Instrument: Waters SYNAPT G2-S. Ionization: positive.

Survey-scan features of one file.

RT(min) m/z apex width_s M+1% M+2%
23.47 516.242 9.5e2 22 37 -
23.47 835.223 5.8e2 4 - -
23.47 114.948 5.4e2 6 - -
23.47 332.954 4.6e2 4 - -
23.57 762.227 6.4e2 6 - -
23.59 157.975 6.9e2 11 - -
23.60 909.267 9.0e2 7 - -
23.60 333.036 4.9e2 17 - -
23.60 332.301 5.9e2 6 - -
23.60 837.228 4.7e2 13 - -
23.63 542.565 5.3e2 8 - -
23.65 488.511 6.4e2 13 - -
23.65 1059.286 5.5e2 12 - -
23.65 91.054 4.8e2 13 - -
23.67 613.189 6.1e2 8 - -
23.69 346.310 6.5e2 24 - -
23.71 1058.287 9.2e2 6 - -
23.71 340.709 5.0e2 31 - -
23.74 460.482 6.2e2 10 - -
23.77 215.256 6.9e2 8 - -
23.78 230.249 7.7e2 7 - -
23.78 286.310 4.9e2 13 - -
23.81 1131.326 4.6e2 7 - -
23.82 131.930 5.1e2 12 - -
23.82 1058.300 7.3e2 18 - -
23.82 117.955 6.4e2 3 - -
23.82 1129.327 6.0e2 5 - -
23.82 688.189 5.5e2 4 - -
23.83 389.395 4.5e2 4 - -
23.83 376.357 6.1e2 4 - -
23.83 763.220 5.3e2 13 - -
23.84 327.380 5.9e2 14 - -
23.84 332.976 4.5e2 5 - -
23.87 302.104 4.5e2 10 - -
23.91 335.340 8.7e2 11 - -
23.91 422.470 5.1e2 13 42 -
23.99 613.174 7.4e2 7 - -
23.99 910.263 5.9e2 10 - -
24.01 269.304 5.0e2 9 - -
24.01 332.916 4.8e2 12 - -
24.04 710.195 4.6e2 3 - -
24.06 837.238 4.7e2 18 - -
24.07 503.105 5.5e2 10 - -
24.11 333.009 4.7e2 1 - -
24.12 658.504 4.5e2 14 - -
24.12 388.393 9.3e2 35 - -
24.12 985.271 5.6e2 20 - -
24.12 332.303 6.7e2 10 - -
24.12 515.235 5.5e2 25 - -
24.12 332.584 4.7e2 7 - -
24.18 327.382 4.8e2 10 - -
24.18 346.309 7.3e2 17 - -
24.18 836.243 5.6e2 12 - -
24.18 546.398 5.4e2 9 - -
24.18 333.046 4.9e2 6 - -
24.20 340.709 4.5e2 33 - -
24.21 332.969 5.4e2 12 - -
24.24 341.013 5.6e2 5 - -
24.28 440.211 4.5e2 13 - -
24.28 753.235 5.3e2 2 - -
24.29 1132.309 8.0e2 31 - -
24.29 984.282 6.0e2 9 - -
24.29 766.264 5.7e2 6 - -
24.30 111.092 7.8e2 9 - -
24.33 984.260 6.3e2 14 - -
24.34 460.483 6.1e2 10 - -
24.34 766.268 5.2e2 7 - -
24.35 1059.294 4.6e2 43 38 -
24.46 530.528 5.3e2 66 - -
24.46 332.914 4.9e2 7 - -
24.47 332.956 4.9e2 8 - -
24.48 551.636 5.5e2 7 - -
24.51 346.309 8.8e2 19 28 -
24.52 688.191 5.1e2 6 - -
24.52 333.072 7.5e2 4 - -
24.54 503.108 5.8e2 10 - -
24.55 332.378 5.0e2 8 - -
24.55 332.972 6.7e2 6 - -
24.55 256.964 5.2e2 5 - -
24.56 710.204 6.6e2 13 - -
24.65 571.599 5.6e2 7 - -
24.68 517.243 4.9e2 17 - -
24.69 537.167 7.1e2 5 - -
24.70 503.102 5.1e2 2 - -
24.70 342.706 5.0e2 15 - -
24.70 194.117 5.1e2 14 - -
24.72 332.932 4.6e2 5 - -
24.73 613.184 5.7e2 3 - -
24.73 333.024 5.3e2 3 - -
24.76 332.943 4.8e2 4 - -
24.84 528.511 4.6e2 7 - -
24.94 332.302 5.9e2 1 - -
24.95 503.104 4.8e2 3 - -
24.95 346.130 4.6e2 13 - -
